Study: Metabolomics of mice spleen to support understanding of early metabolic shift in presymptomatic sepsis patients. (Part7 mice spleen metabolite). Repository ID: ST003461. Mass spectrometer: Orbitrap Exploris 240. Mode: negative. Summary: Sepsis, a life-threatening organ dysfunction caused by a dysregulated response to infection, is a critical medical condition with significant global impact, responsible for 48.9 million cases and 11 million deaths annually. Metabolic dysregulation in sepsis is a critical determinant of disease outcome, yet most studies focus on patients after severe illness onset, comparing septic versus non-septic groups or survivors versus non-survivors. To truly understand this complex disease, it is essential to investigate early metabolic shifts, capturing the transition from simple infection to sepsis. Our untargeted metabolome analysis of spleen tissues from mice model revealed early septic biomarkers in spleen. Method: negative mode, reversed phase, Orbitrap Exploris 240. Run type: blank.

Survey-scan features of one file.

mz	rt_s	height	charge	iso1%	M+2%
231.924	755	2.6e4	-	-	-
217.859	755	2.4e4	-	-	-
204.897	755	3.5e4	-	-	-
136.906	755	3.5e4	-	-	-
261.881	755	2.9e4	-	-	-
468.817	756	3.4e4	-	-	-
319.890	756	3.1e4	-	-	-
236.920	756	2.9e4	-	-	-
251.915	756	2.8e4	-	-	-
102.934	757	7.1e4	-	-	-
748.725	757	3.7e4	-	-	-
594.838	757	3.7e4	-	-	-
464.803	757	3.7e4	-	-	-
557.870	757	3.5e4	-	-	-
557.813	757	3.3e4	-	-	-
426.829	757	3.2e4	-	-	-
166.994	757	2.9e4	-	-	-
388.890	757	2.2e4	-	-	-
610.810	757	5.7e4	-	-	-
221.843	757	2.7e4	-	-	-
417.849	757	2.3e4	-	-	-
101.981	758	3.7e4	-	-	-
654.721	758	3.2e4	-	-	-
186.853	758	3.0e4	-	-	-
346.864	758	4.6e4	-	-	-
507.876	758	3.9e4	-	-	-
159.887	758	3.7e4	-	-	-
488.808	758	3.4e4	-	-	-
598.855	759	5.4e4	-	-	-
306.908	759	3.7e4	-	-	-
437.814	759	3.3e4	-	-	-
539.826	759	3.2e4	-	-	-
342.855	759	3.1e4	-	-	-
535.807	759	3.1e4	-	-	-
333.864	760	3.5e4	-	-	-
367.877	760	3.5e4	-	-	-
343.893	760	3.4e4	-	-	-
407.879	760	3.2e4	-	-	-
324.908	760	2.8e4	-	-	-
355.849	760	2.8e4	-	-	-
102.934	761	7.7e4	-	-	-
162.934	761	4.0e4	-	-	-
488.779	761	3.6e4	-	-	-
290.890	761	3.5e4	-	-	-
131.944	761	3.5e4	-	-	-
454.135	761	3.1e4	-	-	-
231.939	761	3.1e4	-	-	-
191.937	761	2.9e4	-	-	-
321.872	761	2.6e4	-	-	-
518.831	762	4.2e4	-	-	-
147.939	762	4.0e4	-	-	-
463.890	762	3.7e4	-	-	-
231.924	762	2.7e4	-	-	-
263.866	762	5.6e4	-	-	-
550.799	762	3.9e4	-	-	-
325.906	762	3.8e4	-	-	-
266.897	762	3.4e4	-	-	-
472.812	762	2.6e4	-	-	-
541.824	763	3.6e4	-	-	-
178.961	763	3.3e4	-	-	-
218.867	763	2.6e4	-	-	-
228.897	764	3.9e4	-	-	-
178.904	764	3.2e4	-	-	-
193.839	764	3.1e4	-	-	-
117.000	764	2.9e4	-	-	-
261.889	764	2.8e4	-	-	-
418.846	764	2.7e4	-	-	-
102.933	764	6.4e4	-	-	-
644.850	764	3.0e4	-	-	-
174.926	765	4.5e4	-	-	-
218.952	765	4.2e4	-	-	-
319.890	765	3.4e4	-	-	-
251.915	765	2.8e4	-	-	-
174.952	765	2.3e4	-	-	-
134.895	766	8.7e4	-	-	-
121.905	766	7.9e4	-	-	-
200.859	766	7.1e4	-	-	-
127.942	766	5.2e4	-	-	-
171.947	766	5.0e4	-	-	-
365.884	766	4.4e4	-	-	-
350.858	766	4.0e4	-	-	-
246.908	766	3.8e4	-	-	-
114.949	766	3.6e4	-	-	-
173.876	766	3.6e4	-	-	-
561.866	766	3.3e4	-	-	-
142.929	766	3.0e4	-	-	-
482.811	766	2.7e4	-	-	-
143.914	766	2.7e4	-	-	-
83.931	766	4.7e4	-	-	-
309.857	766	4.2e4	-	-	-
147.935	766	3.5e4	-	-	-
330.899	766	2.9e4	-	-	-
570.844	766	2.7e4	-	-	-
284.878	766	2.6e4	-	-	-
464.880	766	2.6e4	-	-	-
594.838	767	3.9e4	-	-	-
123.911	767	3.2e4	-	-	-
203.074	767	2.9e4	-	-	-
102.934	768	7.9e4	-	-	-
224.909	768	3.5e4	-	-	-
238.858	768	3.5e4	-	-	-
75.009	768	2.6e4	-	-	-
468.816	768	2.4e4	-	-	-
462.878	768	7.6e4	-	-	-
678.797	768	3.5e4	-	-	-
299.825	768	3.0e4	-	-	-
455.787	768	3.0e4	-	-	-
211.911	768	2.4e4	-	-	-
154.974	769	3.2e4	-	-	-
342.854	769	3.1e4	-	-	-
256.921	769	3.1e4	-	-	-
221.954	769	2.9e4	-	-	-
335.881	769	2.8e4	-	-	-
321.872	769	2.8e4	-	-	-
214.926	769	2.7e4	-	-	-
217.872	769	2.4e4	-	-	-
324.908	770	3.4e4	-	-	-
187.097	770	3.2e4	-	-	-
474.781	770	4.2e4	-	-	-
557.871	770	3.6e4	-	-	-
157.863	770	3.4e4	-	-	-
228.897	770	3.3e4	-	-	-
617.768	771	3.9e4	-	-	-
522.777	771	2.4e4	-	-	-
186.853	771	2.2e4	-	-	-
738.767	772	4.8e4	-	-	-
278.890	772	4.7e4	-	-	-
257.920	772	4.4e4	-	-	-
579.815	772	2.6e4	-	-	-
325.907	772	2.6e4	-	-	-
644.851	772	3.4e4	-	-	-
328.891	772	2.6e4	-	-	-
480.793	772	2.6e4	-	-	-
102.934	773	7.2e4	-	-	-
260.917	773	3.9e4	-	-	-
309.857	773	3.7e4	-	-	-
463.890	773	3.7e4	-	-	-
417.850	773	3.5e4	-	-	-
748.724	773	3.0e4	-	-	-
654.721	773	2.7e4	-	-	-
314.848	773	2.7e4	-	-	-
159.878	773	2.5e4	-	-	-
519.778	774	4.2e4	-	-	-
582.881	774	3.8e4	-	-	-
641.777	774	3.7e4	-	-	-
181.907	774	3.4e4	-	-	-
418.846	774	2.8e4	-	-	-
130.940	774	2.5e4	-	-	-
384.874	774	3.8e4	-	-	-
611.717	774	3.6e4	-	-	-
597.790	774	3.5e4	-	-	-
162.934	775	3.6e4	-	-	-
248.922	775	3.4e4	-	-	-
209.919	775	3.3e4	-	-	-
340.203	775	2.9e4	-	-	-
344.864	775	2.9e4	-	-	-
466.796	775	2.7e4	-	-	-
174.926	776	5.1e4	-	-	-
176.949	776	4.3e4	-	-	-
186.934	776	3.8e4	-	-	-
114.949	776	3.2e4	-	-	-
193.997	776	3.1e4	-	-	-
561.865	776	3.0e4	-	-	-
538.802	776	2.9e4	-	-	-
214.926	776	2.9e4	-	-	-
261.881	776	2.8e4	-	-	-
165.894	776	2.7e4	-	-	-
232.840	776	3.4e4	-	-	-
276.896	776	2.7e4	-	-	-
539.825	776	2.6e4	-	-	-
604.792	777	4.9e4	-	-	-
193.839	777	3.7e4	-	-	-
178.961	777	3.5e4	-	-	-
517.779	777	3.4e4	-	-	-
147.942	777	3.3e4	-	-	-
482.811	777	3.2e4	-	-	-
251.938	778	3.9e4	-	-	-
261.889	778	3.5e4	-	-	-
657.717	778	3.1e4	-	-	-
452.923	778	4.6e4	-	-	-
147.935	778	4.1e4	-	-	-
318.799	778	3.5e4	-	-	-
325.907	778	3.5e4	-	-	-
101.981	778	3.1e4	-	-	-
790.696	778	2.9e4	-	-	-
147.939	779	3.6e4	-	-	-
535.807	779	3.4e4	-	-	-
231.939	779	3.1e4	-	-	-
134.875	779	2.9e4	-	-	-
219.951	780	8.8e4	-	-	-
754.740	780	4.6e4	-	-	-
556.720	780	4.5e4	-	-	-
541.823	780	3.2e4	-	-	-
125.870	780	2.9e4	-	-	-
128.871	780	2.8e4	-	-	-
117.000	780	3.2e4	-	-	-
527.808	780	3.1e4	-	-	-
186.114	780	2.9e4	-	-	-
488.808	780	2.4e4	-	-	-
464.164	781	9.2e4	-	-	-
159.887	781	3.7e4	-	-	-
191.946	781	3.4e4	-	-	-
536.166	781	2.7e4	-	-	-
544.818	782	3.6e4	-	-	-
297.925	782	3.5e4	-	-	-
189.940	782	3.2e4	-	-	-
182.902	782	2.9e4	-	-	-
357.922	782	3.9e4	-	-	-
367.877	782	3.4e4	-	-	-
466.161	782	3.3e4	-	-	-
678.796	782	2.6e4	-	-	-
102.934	783	7.5e4	-	-	-
456.132	783	6.5e4	-	-	-
321.872	783	3.6e4	-	-	-
262.888	783	3.5e4	-	-	-
203.074	783	3.4e4	-	-	-
342.825	783	3.0e4	-	-	-
324.846	783	2.2e4	-	-	-
403.849	784	3.9e4	-	-	-
744.784	784	3.4e4	-	-	-
404.955	784	3.0e4	-	-	-
161.885	784	3.1e4	-	-	-
191.843	784	2.8e4	-	-	-
187.098	785	3.4e4	-	-	-
766.694	785	3.2e4	-	-	-
130.984	785	3.2e4	-	-	-
289.895	785	4.4e4	-	-	-
146.884	785	4.1e4	-	-	-
333.864	785	3.0e4	-	-	-
237.959	785	2.7e4	-	-	-
488.779	786	4.1e4	-	-	-
342.854	786	3.8e4	-	-	-
147.935	786	3.0e4	-	-	-
756.740	786	2.9e4	-	-	-
131.944	786	2.7e4	-	-	-
256.868	787	4.0e4	-	-	-
166.994	787	3.9e4	-	-	-
340.203	787	3.3e4	-	-	-
538.826	787	3.1e4	-	-	-
202.929	787	2.8e4	-	-	-
483.792	787	2.7e4	-	-	-
174.952	787	2.7e4	-	-	-
509.797	787	2.3e4	-	-	-
248.922	787	3.7e4	-	-	-
561.865	787	2.6e4	-	-	-
209.928	787	2.5e4	-	-	-
290.890	788	3.5e4	-	-	-
450.842	788	3.5e4	-	-	-
119.033	788	3.3e4	-	-	-
669.749	788	3.2e4	-	-	-
300.952	788	3.0e4	-	-	-
527.808	788	2.9e4	-	-	-
493.819	788	2.8e4	-	-	-
231.939	788	2.8e4	-	-	-
218.868	788	2.7e4	-	-	-
526.809	788	2.5e4	-	-	-
220.945	788	2.5e4	-	-	-
178.904	789	2.9e4	-	-	-
592.764	789	2.4e4	-	-	-
256.921	789	2.3e4	-	-	-
265.148	789	4.9e4	-	-	-
155.897	789	3.4e4	-	-	-
463.890	789	3.3e4	-	-	-
335.881	789	2.9e4	-	-	-
127.867	789	2.9e4	-	-	-
342.825	789	2.8e4	-	-	-
137.896	789	2.8e4	-	-	-
191.937	789	2.7e4	-	-	-
481.792	789	2.4e4	-	-	-
619.767	790	5.3e4	-	-	-
418.846	790	3.4e4	-	-	-
136.872	791	3.4e4	-	-	-
384.874	791	3.3e4	-	-	-
168.836	791	3.1e4	-	-	-
117.000	791	2.7e4	-	-	-
294.880	791	3.7e4	-	-	-
744.785	791	2.4e4	-	-	-
175.962	792	6.5e4	-	-	-
146.884	792	3.5e4	-	-	-
217.872	792	2.9e4	-	-	-
236.920	792	2.6e4	-	-	-
212.921	793	5.3e4	-	-	-
228.897	793	3.9e4	-	-	-
216.870	793	3.8e4	-	-	-
350.858	793	3.3e4	-	-	-
230.905	793	3.1e4	-	-	-
594.838	793	3.0e4	-	-	-
102.933	793	7.4e4	-	-	-
483.792	793	3.1e4	-	-	-
539.826	793	2.9e4	-	-	-
209.923	794	8.5e4	-	-	-
251.938	794	5.0e4	-	-	-
306.859	794	4.0e4	-	-	-
464.803	794	3.1e4	-	-	-
414.851	794	3.0e4	-	-	-
343.893	794	2.8e4	-	-	-
130.940	794	2.6e4	-	-	-
624.754	795	4.2e4	-	-	-
238.858	795	3.9e4	-	-	-
474.781	795	3.8e4	-	-	-
292.883	795	3.6e4	-	-	-
608.734	795	3.1e4	-	-	-
306.908	795	2.9e4	-	-	-
177.952	795	2.9e4	-	-	-
314.848	795	2.6e4	-	-	-
536.212	795	2.3e4	-	-	-
673.742	795	5.3e4	-	-	-
104.929	795	4.6e4	-	-	-
496.790	795	4.3e4	-	-	-
271.874	795	4.0e4	-	-	-
417.849	795	3.5e4	-	-	-
231.924	795	2.9e4	-	-	-
204.897	795	2.7e4	-	-	-
355.849	795	2.4e4	-	-	-
218.952	796	3.9e4	-	-	-
157.863	796	3.5e4	-	-	-
337.876	796	2.7e4	-	-	-
260.902	796	2.6e4	-	-	-
308.864	797	4.4e4	-	-	-
390.872	797	3.9e4	-	-	-
320.834	797	3.6e4	-	-	-
367.877	797	3.5e4	-	-	-
178.904	797	3.4e4	-	-	-
325.907	797	3.2e4	-	-	-
641.778	797	2.8e4	-	-	-
154.974	797	4.2e4	-	-	-
164.895	797	3.7e4	-	-	-
100.953	797	3.6e4	-	-	-
159.878	797	2.9e4	-	-	-
305.870	798	4.6e4	-	-	-
318.798	798	4.0e4	-	-	-
172.830	798	2.6e4	-	-	-
302.874	799	4.0e4	-	-	-
488.807	799	2.7e4	-	-	-
550.799	799	4.0e4	-	-	-
261.881	799	3.1e4	-	-	-
744.783	799	3.1e4	-	-	-
173.876	799	2.9e4	-	-	-
594.838	799	2.8e4	-	-	-
344.864	799	2.7e4	-	-	-
159.860	799	2.4e4	-	-	-
168.932	799	2.4e4	-	-	-
299.825	799	2.4e4	-	-	-
204.974	800	3.8e4	-	-	-
261.889	800	3.7e4	-	-	-
455.786	800	3.4e4	-	-	-
101.981	800	3.2e4	-	-	-
297.925	800	3.1e4	-	-	-
541.823	800	2.9e4	-	-	-
305.910	800	2.9e4	-	-	-
172.894	801	4.4e4	-	-	-
394.818	801	2.8e4	-	-	-
348.839	801	3.4e4	-	-	-
669.750	801	3.0e4	-	-	-
191.946	801	2.9e4	-	-	-
125.870	801	2.7e4	-	-	-
544.819	802	3.5e4	-	-	-
123.911	802	3.4e4	-	-	-
493.855	802	3.3e4	-	-	-
372.901	803	3.9e4	-	-	-
130.984	803	3.8e4	-	-	-
276.896	803	3.2e4	-	-	-
102.934	803	8.0e4	-	-	-
404.954	803	3.6e4	-	-	-
236.920	803	3.3e4	-	-	-
128.871	803	3.1e4	-	-	-
131.944	803	3.1e4	-	-	-
517.779	803	2.9e4	-	-	-
538.826	803	2.5e4	-	-	-
426.829	804	3.9e4	-	-	-
319.890	804	3.5e4	-	-	-
561.865	804	2.8e4	-	-	-
527.808	805	2.9e4	-	-	-
162.934	805	4.3e4	-	-	-
136.906	805	3.7e4	-	-	-
539.825	805	3.6e4	-	-	-
324.846	805	3.6e4	-	-	-
191.937	805	3.0e4	-	-	-
244.884	805	3.0e4	-	-	-
342.825	805	2.8e4	-	-	-
591.762	805	2.7e4	-	-	-
156.913	805	2.6e4	-	-	-
321.889	805	2.6e4	-	-	-
241.914	806	6.5e4	-	-	-
175.961	806	5.3e4	-	-	-
174.926	806	5.2e4	-	-	-
132.923	806	4.9e4	-	-	-
451.808	806	4.2e4	-	-	-
346.864	806	3.8e4	-	-	-
171.947	806	3.6e4	-	-	-
178.961	806	3.3e4	-	-	-
266.896	807	4.9e4	-	-	-
217.872	807	3.6e4	-	-	-
284.878	807	3.5e4	-	-	-
251.915	807	3.3e4	-	-	-
507.876	807	3.2e4	-	-	-
231.924	807	2.9e4	-	-	-
218.868	807	2.6e4	-	-	-
246.908	807	3.1e4	-	-	-
432.182	807	2.9e4	-	-	-
